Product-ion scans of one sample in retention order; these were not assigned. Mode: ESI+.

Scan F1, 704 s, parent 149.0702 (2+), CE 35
       m/e   height %
  130.9734        100

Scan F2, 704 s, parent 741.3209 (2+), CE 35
       m/e   height %
  681.1167         39
 1476.8280        100

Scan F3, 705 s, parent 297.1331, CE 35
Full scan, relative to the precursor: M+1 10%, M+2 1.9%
       m/e   height %
  130.9957          7
  149.0054        100

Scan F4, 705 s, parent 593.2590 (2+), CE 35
       m/e   height %
  303.5237        100
  535.4088         42
  546.6473         63

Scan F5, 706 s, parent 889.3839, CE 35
       m/e   height %
  688.7543         39
  704.8898        100

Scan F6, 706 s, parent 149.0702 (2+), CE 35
       m/e   height %
  130.9424        100

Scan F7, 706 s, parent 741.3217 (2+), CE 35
       m/e   height %
  223.0148        100
  445.2645         87

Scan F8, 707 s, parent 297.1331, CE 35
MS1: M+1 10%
       m/e   height %
  131.0674          7
  148.9929        100

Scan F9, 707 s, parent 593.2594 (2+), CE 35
       m/e   height %
  534.1535        100
  547.0327         53

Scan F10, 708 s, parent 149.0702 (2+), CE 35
       m/e   height %
  130.9863        100

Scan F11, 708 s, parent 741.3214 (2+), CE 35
       m/e   height %
 1168.6223        100

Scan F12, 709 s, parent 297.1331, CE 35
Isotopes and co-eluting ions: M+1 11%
       m/e   height %
  130.9783          7
  149.0219        100

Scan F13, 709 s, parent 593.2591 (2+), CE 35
       m/e   height %
  313.8730         43
  503.7508        100

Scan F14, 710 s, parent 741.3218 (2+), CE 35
       m/e   height %
 1426.4066         58
 1444.9398         93
 1469.0826        100

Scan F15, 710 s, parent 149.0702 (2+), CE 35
       m/e   height %
  130.9632        100

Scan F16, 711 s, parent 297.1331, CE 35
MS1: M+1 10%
       m/e   height %
  131.0526          7
  148.9822        100

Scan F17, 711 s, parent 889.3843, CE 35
       m/e   height %
  688.7949        100

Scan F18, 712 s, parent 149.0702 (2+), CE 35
       m/e   height %
  130.9644        100

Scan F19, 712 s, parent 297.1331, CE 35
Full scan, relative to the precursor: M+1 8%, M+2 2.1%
       m/e   height %
  130.9674          7
  149.0128        100

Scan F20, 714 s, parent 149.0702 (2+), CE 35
       m/e   height %
  102.9656          2
  130.9781        100

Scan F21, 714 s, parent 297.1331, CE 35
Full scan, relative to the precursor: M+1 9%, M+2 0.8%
       m/e   height %
  130.9770          7
  148.9944        100

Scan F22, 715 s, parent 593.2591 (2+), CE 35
       m/e   height %
  347.0837        100

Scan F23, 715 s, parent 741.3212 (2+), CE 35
       m/e   height %
  914.5167         53
 1345.9641        100

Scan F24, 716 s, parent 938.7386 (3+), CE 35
       m/e   height %
  939.0869        100

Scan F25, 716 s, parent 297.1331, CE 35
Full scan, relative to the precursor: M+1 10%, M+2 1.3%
       m/e   height %
  130.9516          7
  149.0149        100

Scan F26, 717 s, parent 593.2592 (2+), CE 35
       m/e   height %
  294.3825         69
  310.3806         32
  427.9597        100
  502.1257         25
  575.6475         49

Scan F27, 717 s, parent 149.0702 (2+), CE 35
       m/e   height %
  102.9198          3
  130.9676        100

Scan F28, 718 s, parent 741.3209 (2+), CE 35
       m/e   height %
 1002.3760         26
 1005.8237         73
 1030.0020        100

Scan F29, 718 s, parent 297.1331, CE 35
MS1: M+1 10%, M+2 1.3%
       m/e   height %
  131.0295          7
  149.0119        100

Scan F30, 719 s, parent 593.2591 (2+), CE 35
       m/e   height %
  495.3355        100

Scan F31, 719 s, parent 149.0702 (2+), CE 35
       m/e   height %
  102.9677          4
  130.9670        100

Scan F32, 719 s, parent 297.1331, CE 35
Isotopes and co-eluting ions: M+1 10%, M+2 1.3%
       m/e   height %
  104.9943         33
  106.0855          6
  131.1681          5
  134.9910         35
  145.0374          4
  149.0353        100
  150.0735         29
  177.1342          3
  187.0961          3
  237.0946         13
  251.1914          4
  270.3033          2
  279.0899          9

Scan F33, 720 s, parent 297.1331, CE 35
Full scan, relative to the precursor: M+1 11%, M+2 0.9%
       m/e   height %
  131.0625          7
  148.9822        100

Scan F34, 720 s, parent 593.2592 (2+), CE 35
       m/e   height %
  388.4116         30
  445.1001        100
  503.3426         42
  533.0290         30
  548.7432         56

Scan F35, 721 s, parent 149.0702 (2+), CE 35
       m/e   height %
  102.9108          6
  130.9166        100

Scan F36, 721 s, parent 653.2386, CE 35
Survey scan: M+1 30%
       m/e   height %
  307.0455         55
  561.4611        100
  592.9869         64
  608.5877         79
  635.2509         95

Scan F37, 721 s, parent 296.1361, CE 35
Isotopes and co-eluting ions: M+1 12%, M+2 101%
       m/e   height %
  103.9248          7
  148.0428         62
  149.1287         84
  154.1383          9
  189.0162         24
  224.0267         17
  236.0379         30
  253.1051         11
  260.0810          7
  268.8559         16
  277.2843          8
  278.2019        100
  280.3499          4

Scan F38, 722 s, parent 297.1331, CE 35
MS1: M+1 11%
       m/e   height %
  105.0374          2
  131.0821          8
  135.0716          2
  148.9672        100
  236.9940          3

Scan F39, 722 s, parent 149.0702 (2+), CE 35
       m/e   height %
  103.0424          7
  130.9517        100

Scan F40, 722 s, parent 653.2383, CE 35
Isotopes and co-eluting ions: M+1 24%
       m/e   height %
  325.2245         48
  331.2994         14
  461.2267         45
  491.2231         21
  504.2320         29
  593.5893         29
  595.9210         22
  609.4454         32
  635.2863        100

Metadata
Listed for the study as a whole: Petroselinum crispum, blank sample
Acquired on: LTQ-FT (Thermo Fisher Scientific)
This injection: organism: Petroselinum crispum; treatment: cultivation shelf grown, 15N labeled; cultivar: Paramount; tissue: root
Data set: LC-MS analysis of parsley
